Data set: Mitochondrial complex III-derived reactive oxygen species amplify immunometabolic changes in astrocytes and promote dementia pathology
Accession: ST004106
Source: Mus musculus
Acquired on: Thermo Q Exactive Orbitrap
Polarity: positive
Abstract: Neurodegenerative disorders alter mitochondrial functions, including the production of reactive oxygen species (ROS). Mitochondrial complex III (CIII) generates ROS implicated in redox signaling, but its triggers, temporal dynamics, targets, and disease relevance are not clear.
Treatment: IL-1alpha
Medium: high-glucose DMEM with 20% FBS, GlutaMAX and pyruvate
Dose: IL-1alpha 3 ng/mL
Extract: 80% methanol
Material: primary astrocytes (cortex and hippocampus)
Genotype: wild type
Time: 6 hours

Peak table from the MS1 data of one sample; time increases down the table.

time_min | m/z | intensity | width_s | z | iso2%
11.94 | 596.077 | 4.0e4 | 5 | - | -
11.94 | 191.139 | 3.8e4 | 13 | - | -
11.96 | 260.052 | 3.6e5 | 11 | - | -
11.96 | 175.119 | 2.7e5 | 46 | - | -
11.96 | 424.064 | 2.6e5 | 8 | - | -
11.96 | 247.140 | 2.6e5 | 12 | - | -
11.96 | 336.021 | 2.4e5 | 8 | - | -
11.96 | 344.058 | 2.4e5 | 11 | 1 | -
11.96 | 205.035 | 2.3e5 | 13 | - | -
11.96 | 295.149 | 2.3e5 | 34 | 1 | -
11.96 | 220.003 | 1.9e5 | 12 | - | -
11.96 | 325.092 | 1.3e5 | 11 | - | -
11.96 | 190.047 | 1.2e5 | 11 | - | -
11.96 | 322.025 | 9.6e4 | 8 | - | -
11.96 | 477.025 | 8.6e4 | 6 | - | -
11.96 | 265.043 | 8.4e4 | 13 | - | -
11.96 | 353.113 | 8.2e4 | 13 | - | -
11.96 | 290.084 | 6.9e4 | 16 | - | -
11.96 | 289.161 | 6.5e4 | 11 | - | -
11.96 | 185.990 | 6.4e4 | 15 | - | -
11.96 | 345.034 | 6.3e4 | 6 | - | -
11.96 | 401.071 | 6.1e4 | 7 | - | -
11.96 | 508.020 | 6.0e4 | 7 | - | -
11.96 | 120.966 | 5.6e4 | 12 | - | -
11.96 | 306.075 | 5.5e4 | 52 | - | -
11.96 | 250.998 | 5.4e4 | 8 | - | -
11.96 | 443.082 | 5.4e4 | 11 | - | -
11.96 | 358.003 | 5.2e4 | 7 | - | -
11.96 | 446.046 | 4.9e4 | 6 | - | -
11.96 | 374.006 | 4.8e4 | 8 | - | -
11.96 | 179.982 | 4.0e4 | 11 | - | -
11.96 | 257.074 | 3.8e4 | 7 | - | -
11.96 | 272.980 | 3.7e4 | 8 | - | -
11.96 | 91.058 | 3.7e4 | 12 | - | -
11.96 | 335.134 | 3.6e4 | 10 | - | -
11.96 | 307.101 | 3.5e4 | 17 | - | -
11.98 | 98.984 | 2.6e5 | 11 | - | -
11.98 | 176.066 | 1.8e5 | 12 | - | -
11.98 | 198.087 | 1.5e5 | 11 | - | -
11.98 | 184.081 | 1.1e5 | 32 | - | -
11.98 | 314.095 | 9.2e4 | 8 | - | -
11.98 | 220.081 | 9.0e4 | 18 | - | -
11.98 | 216.984 | 7.2e4 | 11 | - | -
11.98 | 284.053 | 6.7e4 | 15 | - | -
11.98 | 209.059 | 5.4e4 | 11 | - | -
11.98 | 485.077 | 5.0e4 | 7 | - | -
11.98 | 366.096 | 4.6e4 | 23 | - | -
11.98 | 367.003 | 4.5e4 | 7 | - | -
11.98 | 296.037 | 4.3e4 | 8 | - | -
11.98 | 276.993 | 4.2e4 | 8 | - | -
11.98 | 808.582 | 4.0e4 | 10 | - | -
11.98 | 120.090 | 3.9e4 | 26 | - | -
11.98 | 289.079 | 3.8e4 | 6 | - | -
11.98 | 508.170 | 3.8e4 | 10 | - | -
11.98 | 117.102 | 3.7e4 | 34 | - | -
11.98 | 333.086 | 3.3e4 | 17 | - | -
11.98 | 224.066 | 3.2e4 | 7 | - | -
11.98 | 155.118 | 3.1e4 | 10 | - | -
12.00 | 191.066 | 3.7e5 | 13 | 1 | -
12.00 | 187.071 | 1.8e5 | 11 | - | -
12.00 | 198.037 | 1.0e5 | 10 | - | -
12.00 | 569.055 | 4.9e4 | 15 | - | -
12.00 | 152.082 | 4.3e4 | 44 | - | -
12.00 | 119.083 | 3.7e4 | 52 | - | -
12.02 | 494.080 | 1.1e5 | 6 | - | -
12.02 | 492.125 | 1.1e5 | 13 | - | -
12.02 | 166.107 | 6.1e4 | 360 | - | -
12.02 | 184.085 | 3.8e4 | 7 | - | -
12.02 | 274.103 | 3.3e4 | 11 | - | -
12.04 | 375.043 | 2.2e5 | 10 | - | -
12.04 | 406.038 | 1.6e5 | 7 | - | -
12.04 | 172.116 | 5.9e4 | 73 | - | -
12.04 | 270.147 | 4.1e4 | 35 | - | -
12.04 | 228.232 | 3.8e4 | 26 | - | -
12.06 | 384.056 | 1.5e5 | 9 | - | -
12.06 | 414.075 | 1.5e5 | 9 | - | -
12.06 | 267.097 | 6.5e4 | 15 | - | -
12.06 | 413.028 | 5.6e4 | 10 | - | -
12.06 | 217.082 | 4.4e4 | 15 | - | -
12.06 | 181.028 | 3.6e4 | 17 | - | -
12.08 | 564.097 | 3.8e5 | 9 | 1 | -
12.08 | 212.024 | 5.7e4 | 10 | - | -
12.08 | 586.081 | 5.4e4 | 6 | - | -
12.08 | 446.128 | 5.1e4 | 9 | - | -
12.08 | 823.594 | 5.1e4 | 10 | - | -
12.08 | 134.027 | 4.9e4 | 13 | - | -
12.08 | 732.607 | 3.9e4 | 18 | - | -
12.08 | 206.102 | 3.2e4 | 18 | - | -
12.10 | 395.108 | 2.9e5 | 10 | - | -
12.10 | 775.132 | 1.4e5 | 9 | - | -
12.10 | 237.996 | 9.0e4 | 13 | - | -
12.10 | 122.995 | 6.0e4 | 10 | - | -
12.10 | 468.182 | 5.1e4 | 13 | - | -
12.10 | 176.055 | 4.3e4 | 9 | - | -
12.10 | 202.056 | 3.8e4 | 39 | - | -
12.10 | 156.042 | 3.3e4 | 10 | - | -
12.12 | 216.014 | 3.8e5 | 13 | - | -
12.12 | 519.126 | 3.8e5 | 11 | 1 | -
12.12 | 845.148 | 2.7e5 | 6 | 1 | -
12.12 | 325.101 | 2.6e5 | 10 | - | -
